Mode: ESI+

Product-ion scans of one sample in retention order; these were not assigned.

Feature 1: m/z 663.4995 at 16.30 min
(175.133 100) / (256.730 25) / (269.183 53) / (279.707 25) / (284.707 39) / (313.278 64)
(314.262 25) / (314.737 25) / (342.748 62) / (383.138 44) / (409.254 31) / (440.188 25)
(495.271 45) / (545.387 26)

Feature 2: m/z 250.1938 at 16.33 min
(85.063 28) / (109.031 26) / (119.083 52) / (133.968 28) / (141.120 27) / (171.093 25)
(191.069 27) / (193.915 26) / (196.059 28) / (196.965 100) / (213.117 28) / (233.150 30)
(241.987 65) / (242.002 43)

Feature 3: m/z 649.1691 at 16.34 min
(175.132 36) / (183.996 25) / (233.173 23) / (309.279 31) / (325.139 31) / (337.279 32)
(351.299 22) / (355.178 22) / (382.054 22) / (560.219 25) / (615.491 100) / (616.529 27)
(637.449 21) / (647.323 21)

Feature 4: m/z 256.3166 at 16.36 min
(96.995 21) / (117.064 18) / (133.979 18) / (144.161 18) / (144.180 36) / (155.053 21)
(170.057 19) / (191.080 18) / (193.979 21) / (208.034 21) / (209.080 18) / (212.119 19)
(225.107 19) / (256.318 100)

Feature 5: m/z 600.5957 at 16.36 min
(254.280 11) / (254.295 13) / (263.239 13) / (264.274 42) / (264.292 13) / (265.252 15)
(266.276 16) / (282.262 18) / (282.278 100) / (283.272 13) / (283.280 13) / (292.294 11)
(300.293 23) / (582.555 81)

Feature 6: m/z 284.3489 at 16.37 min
(109.028 73) / (115.078 90) / (119.089 98) / (132.079 73) / (142.066 68) / (174.996 65)
(203.137 85) / (220.178 68) / (240.262 70) / (247.241 75) / (256.892 95) / (263.890 75)
(268.130 100) / (268.157 73)

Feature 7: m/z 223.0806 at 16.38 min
(81.068 18) / (91.061 18) / (95.086 25) / (97.087 19) / (109.103 25) / (121.081 18)
(135.041 21) / (145.066 19) / (155.990 24) / (163.078 24) / (164.045 22) / (165.052 100)
(179.104 22) / (193.070 20)

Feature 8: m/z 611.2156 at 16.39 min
(89.063 26) / (167.055 32) / (240.093 37) / (285.005 86) / (299.066 100) / (300.063 27)
(303.017 24) / (355.056 54) / (355.068 68) / (356.067 56) / (357.062 40) / (372.103 26)
(609.339 25) / (609.441 31)

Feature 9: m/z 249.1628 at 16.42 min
(107.080 34) / (115.054 18) / (131.085 26) / (136.062 12) / (140.068 18) / (153.069 27)
(161.936 15) / (171.139 20) / (171.173 8) / (179.141 16) / (190.906 31) / (196.966 100)
(206.168 18) / (225.912 12)

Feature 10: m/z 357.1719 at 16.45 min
(143.109 20) / (160.948 18) / (174.094 20) / (177.065 19) / (186.118 22) / (321.195 22)
(327.053 30) / (341.081 26) / (354.330 20) / (355.145 100) / (355.178 80) / (355.241 31)
(355.250 31) / (355.290 31)

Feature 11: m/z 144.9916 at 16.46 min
(121.966 100) / (121.977 15) / (121.991 4) / (122.968 6) / (122.971 5) / (123.964 35)

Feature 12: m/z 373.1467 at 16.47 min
(95.096 23) / (119.052 20) / (121.093 19) / (129.057 25) / (150.978 21) / (227.126 20)
(253.212 100) / (299.275 25) / (314.178 21) / (315.134 22) / (349.878 20) / (355.220 32)
(357.151 26) / (371.165 29)

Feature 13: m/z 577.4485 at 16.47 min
(87.044 100) / (115.073 18) / (117.092 34) / (157.120 27) / (157.134 22) / (175.142 21)
(203.128 18) / (215.155 24) / (215.168 35) / (233.173 51) / (261.168 34) / (357.142 19)
(358.151 17) / (470.327 20)

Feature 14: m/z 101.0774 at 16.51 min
(71.387 13) / (84.353 13) / (98.984 100)

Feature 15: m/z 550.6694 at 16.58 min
(118.088 18) / (135.009 17) / (217.108 21) / (292.202 17) / (296.322 19) / (298.353 100)
(299.349 55) / (305.132 24) / (335.172 17) / (351.170 17) / (357.145 44) / (371.131 21)
(413.271 39) / (548.702 26)

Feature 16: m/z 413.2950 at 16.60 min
(190.013 9) / (195.109 8) / (232.986 10) / (301.138 100) / (301.164 19) / (302.146 48)
(341.240 11) / (357.143 55) / (373.126 21) / (375.161 9) / (385.084 13) / (396.331 9)
(411.251 9) / (411.327 57)

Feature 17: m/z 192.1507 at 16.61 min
(90.047 18) / (105.071 54) / (106.075 11) / (106.910 8) / (107.065 10) / (107.128 11)
(118.035 9) / (118.065 9) / (132.102 10) / (133.063 100) / (133.068 98) / (135.043 83)
(149.022 12) / (162.119 11)

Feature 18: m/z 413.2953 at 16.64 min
(170.999 10) / (171.011 10) / (189.015 18) / (189.024 15) / (190.016 9) / (301.140 100)
(301.143 96) / (301.173 9) / (301.207 7) / (302.143 17) / (342.170 9) / (357.149 40)
(397.290 8) / (411.331 21)

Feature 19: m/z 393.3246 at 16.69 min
(85.101 3) / (113.130 3) / (117.091 8) / (121.027 6) / (127.147 4) / (128.152 3)
(141.164 3) / (149.023 100) / (150.027 16) / (167.033 22) / (183.210 9) / (195.122 3)
(241.250 3) / (299.294 3)

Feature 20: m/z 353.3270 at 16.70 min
(89.059 30) / (92.057 14) / (103.075 100) / (104.079 29) / (110.107 14) / (119.092 14)
(145.122 15) / (152.086 14) / (162.102 14) / (163.129 15) / (179.186 14) / (195.124 15)
(330.914 24) / (353.326 59)

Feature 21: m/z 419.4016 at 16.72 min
(80.056 19) / (137.013 18) / (149.019 19) / (171.035 18) / (171.082 22) / (210.024 18)
(316.084 21) / (320.282 23) / (345.087 56) / (346.082 24) / (386.073 37) / (399.112 20)
(417.105 100) / (417.153 28)

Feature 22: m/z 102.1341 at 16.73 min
(75.996 10) / (78.941 10) / (100.076 100)

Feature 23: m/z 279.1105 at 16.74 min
(125.113 5) / (128.063 9) / (149.024 100) / (149.042 15) / (150.044 5) / (154.076 9)
(167.030 10) / (173.050 8) / (183.035 17) / (191.067 6) / (201.037 8) / (201.047 9)
(202.131 6) / (219.058 34)

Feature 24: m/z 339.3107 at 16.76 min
(103.945 51) / (109.031 55) / (139.149 47) / (176.069 55) / (178.909 53) / (195.139 51)
(236.867 58) / (237.041 53) / (280.917 53) / (293.254 53) / (301.071 47) / (303.308 100)
(305.138 57) / (329.960 58)

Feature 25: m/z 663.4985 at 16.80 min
(99.080 33) / (101.069 34) / (115.075 63) / (284.705 45) / (291.214 33) / (319.215 39)
(357.154 37) / (383.132 37) / (383.136 45) / (439.203 38) / (439.217 33) / (440.203 44)
(495.265 100) / (607.390 44)

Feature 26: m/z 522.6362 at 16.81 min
(89.059 12) / (190.903 20) / (270.315 22) / (288.877 11) / (298.341 14) / (311.289 10)
(357.146 100) / (358.148 15) / (375.163 17) / (403.130 12) / (459.070 13) / (495.834 21)
(495.880 10) / (496.839 11)

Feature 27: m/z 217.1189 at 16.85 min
(81.072 31) / (129.057 23) / (139.114 9) / (141.069 35) / (157.026 100) / (157.034 87)
(158.154 39) / (180.175 41) / (188.141 70) / (198.045 41) / (199.893 39) / (203.168 43)

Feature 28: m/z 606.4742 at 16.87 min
(87.044 45) / (167.060 28) / (203.128 47) / (233.178 23) / (233.184 19) / (239.093 33)
(247.169 24) / (284.706 29) / (284.719 20) / (299.062 29) / (355.066 100) / (357.150 27)
(395.264 33) / (528.373 19)

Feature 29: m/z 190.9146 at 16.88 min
(79.052 5) / (89.040 6) / (90.046 8) / (95.045 3) / (103.053 10) / (105.070 71)
(106.075 7) / (118.039 7) / (122.028 3) / (122.038 5) / (133.064 100) / (134.066 5)
(135.045 6) / (175.125 3)

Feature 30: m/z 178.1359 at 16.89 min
(91.052 69) / (92.063 20) / (97.042 9) / (107.047 19) / (111.090 22) / (116.056 17)
(119.045 55) / (119.075 26) / (120.054 19) / (133.063 18) / (134.095 45) / (135.083 22)
(149.071 20) / (178.136 100)

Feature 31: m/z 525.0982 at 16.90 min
(190.904 20) / (190.914 12) / (355.148 14) / (357.147 100) / (358.148 26) / (375.155 14)
(398.173 13) / (477.812 18) / (495.826 36) / (496.819 15) / (496.834 12) / (522.577 14)
(522.602 46) / (523.596 35)

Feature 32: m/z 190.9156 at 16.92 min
(79.055 4) / (89.038 15) / (90.047 4) / (95.050 4) / (103.054 12) / (103.066 3)
(105.070 88) / (106.053 3) / (106.071 4) / (118.041 5) / (133.064 100) / (134.066 7)
(135.044 5) / (189.140 3)

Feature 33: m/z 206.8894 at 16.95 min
(94.079 7) / (106.064 7) / (115.067 6) / (120.081 7) / (120.962 10) / (121.066 7)
(129.065 6) / (138.977 9) / (145.090 7) / (147.039 8) / (148.112 7) / (149.060 100)
(174.108 8) / (188.114 8)

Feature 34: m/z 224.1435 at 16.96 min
(77.038 6) / (79.054 10) / (91.054 58) / (92.058 5) / (93.070 77) / (94.073 6)
(103.054 9) / (119.049 15) / (120.055 5) / (121.064 53) / (122.069 7) / (165.054 100)
(166.058 12) / (178.124 4)

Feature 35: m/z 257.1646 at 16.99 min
(84.960 100) / (117.960 41) / (119.950 45) / (138.992 38) / (155.973 65) / (158.971 55)
(161.014 42) / (179.022 61) / (204.979 49) / (228.886 66) / (233.893 65) / (233.904 74)
(251.906 48) / (253.936 42)

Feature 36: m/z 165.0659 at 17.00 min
(84.959 86) / (102.971 19) / (110.068 16) / (116.972 33) / (118.967 100) / (134.962 34)
(135.987 16) / (136.954 17) / (146.029 15) / (150.958 82) / (151.978 15) / (152.954 25)
(154.961 14) / (158.973 14)

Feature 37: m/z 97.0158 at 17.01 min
(71.939 17) / (72.935 20) / (88.953 18) / (90.949 37) / (91.949 20) / (97.012 100)

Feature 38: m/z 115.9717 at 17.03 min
(74.939 54) / (83.947 49) / (84.936 85) / (90.947 72) / (91.948 84) / (92.947 52)
(100.008 62) / (105.022 51) / (105.039 59) / (106.943 49) / (107.012 46) / (109.011 100)
(112.054 52) / (114.043 51)

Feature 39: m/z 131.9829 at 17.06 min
(84.045 17) / (85.962 19) / (87.004 18) / (89.940 21) / (92.899 30) / (97.006 25)
(107.949 15) / (108.958 21) / (113.969 28) / (115.972 18) / (120.954 31) / (121.965 100)
(122.986 15) / (127.944 16)

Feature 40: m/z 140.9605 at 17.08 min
(84.959 58) / (101.942 31) / (113.961 44) / (115.967 24) / (116.949 48) / (116.970 83)
(118.944 100) / (119.951 99) / (129.955 48) / (131.950 24) / (131.974 41) / (133.974 39)
(136.950 50) / (138.956 72)

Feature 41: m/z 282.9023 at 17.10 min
(153.954 31) / (208.881 28) / (209.890 27) / (224.874 46) / (226.877 38) / (226.897 100)
(226.951 27) / (231.894 69) / (231.911 27) / (236.876 58) / (236.895 25) / (249.912 66)
(254.889 28) / (259.889 44)

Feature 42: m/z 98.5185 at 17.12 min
(78.039 18) / (87.004 47) / (90.947 29) / (90.950 39) / (96.011 100) / (97.008 64)

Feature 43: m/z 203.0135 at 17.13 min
(113.963 60) / (117.974 29) / (120.958 33) / (131.974 100) / (132.958 28) / (141.958 29)
(148.977 34) / (149.988 61) / (150.990 42) / (152.983 38) / (159.967 61) / (162.970 27)
(177.985 28) / (180.016 34)

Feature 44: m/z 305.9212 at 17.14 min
(197.890 31) / (198.900 29) / (213.905 38) / (215.901 40) / (225.893 44) / (226.897 43)
(253.880 47) / (253.891 39) / (254.887 100) / (255.881 52) / (282.865 28) / (282.884 62)
(282.897 31) / (284.884 33)

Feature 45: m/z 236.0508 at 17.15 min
(125.005 30) / (134.972 15) / (148.992 16) / (153.000 15) / (153.957 16) / (158.972 17)
(172.990 15) / (175.016 16) / (176.985 100) / (178.011 15) / (178.994 14) / (193.988 19)
(194.993 39) / (200.001 15)

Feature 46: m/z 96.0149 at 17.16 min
(72.937 100) / (88.942 83) / (94.396 65)

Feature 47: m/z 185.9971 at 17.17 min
(90.060 12) / (113.964 13) / (116.950 28) / (116.973 69) / (118.968 37) / (131.972 48)
(132.968 43) / (133.980 23) / (134.960 19) / (148.961 100) / (150.953 18) / (150.964 26)
(150.979 11) / (159.966 18)

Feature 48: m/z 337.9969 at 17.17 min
(178.976 25) / (213.875 37) / (215.899 51) / (215.904 52) / (218.871 33) / (225.884 26)
(226.890 75) / (249.906 40) / (254.891 48) / (272.856 100) / (273.856 30) / (274.864 30)
(290.877 32) / (298.867 39)

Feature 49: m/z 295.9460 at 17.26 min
(196.935 43) / (197.891 53) / (220.885 43) / (224.929 59) / (226.897 47) / (228.893 41)
(231.889 32) / (247.911 32) / (252.918 30) / (253.879 100) / (269.872 33) / (276.868 47)
(276.931 30) / (282.876 43)

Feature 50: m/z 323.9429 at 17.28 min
(197.890 44) / (215.893 28) / (215.904 44) / (217.897 35) / (226.892 100) / (238.915 28)
(251.891 28) / (252.875 35) / (253.874 48) / (266.906 38) / (280.866 47) / (280.884 28)
(282.882 49) / (284.879 33)

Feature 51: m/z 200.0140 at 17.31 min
(84.961 20) / (108.960 14) / (113.963 54) / (114.983 22) / (131.974 30) / (132.993 22)
(136.954 42) / (141.955 22) / (148.961 19) / (148.978 23) / (149.976 17) / (159.970 100)
(166.997 15) / (177.976 22)

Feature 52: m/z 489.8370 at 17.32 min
(208.878 71) / (215.904 42) / (226.894 100) / (236.881 45) / (252.893 48) / (254.897 49)
(290.806 47) / (298.849 56) / (301.804 75) / (303.839 87) / (328.818 44) / (354.819 56)
(408.935 56) / (449.493 44)

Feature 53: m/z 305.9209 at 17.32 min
(113.061 34) / (180.901 13) / (197.890 22) / (198.894 24) / (198.904 13) / (213.884 30)
(215.901 49) / (226.892 100) / (226.916 17) / (253.875 27) / (254.884 24) / (271.889 16)
(282.881 32) / (283.875 24)

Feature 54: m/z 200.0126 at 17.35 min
(84.962 27) / (90.947 25) / (102.948 26) / (113.963 48) / (114.983 41) / (131.975 82)
(132.994 53) / (136.955 27) / (141.958 58) / (146.971 30) / (148.977 48) / (148.989 46)
(159.969 100) / (177.981 49)

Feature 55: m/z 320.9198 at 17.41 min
(180.889 14) / (197.891 15) / (198.901 21) / (208.881 13) / (214.899 13) / (215.903 48)
(226.893 100) / (253.882 26) / (254.888 51) / (255.891 15) / (256.890 23) / (280.862 19)
(280.895 10) / (298.880 22)

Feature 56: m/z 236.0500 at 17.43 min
(114.986 9) / (117.958 10) / (132.997 9) / (133.000 8) / (135.968 9) / (136.951 17)
(148.991 6) / (153.955 21) / (158.972 17) / (176.983 100) / (177.977 9) / (177.986 6)
(178.999 6) / (194.994 30)

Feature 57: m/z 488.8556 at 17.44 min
(208.960 37) / (226.892 100) / (285.815 42) / (291.831 73) / (302.821 68) / (330.807 100)
(336.803 96) / (337.807 47) / (343.821 51) / (373.814 53) / (417.790 40) / (428.787 47)
(444.803 58) / (448.789 43)

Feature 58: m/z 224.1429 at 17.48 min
(91.055 50) / (93.069 32) / (97.012 8) / (119.048 10) / (119.051 17) / (119.054 12)
(121.064 28) / (138.963 7) / (163.058 8) / (163.076 10) / (165.055 100) / (177.950 7)
(178.118 14) / (222.152 8)

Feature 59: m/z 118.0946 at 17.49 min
(87.003 86) / (88.050 39) / (88.931 36) / (89.943 35) / (90.908 31) / (90.949 75)
(93.934 63) / (94.938 26) / (98.114 42) / (99.950 46) / (103.948 32) / (111.984 42)
(112.984 28) / (113.964 100)

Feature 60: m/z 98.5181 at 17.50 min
(72.942 100) / (86.991 32) / (87.004 74) / (88.002 88) / (90.944 47) / (90.953 68)
(92.947 65) / (96.022 91)
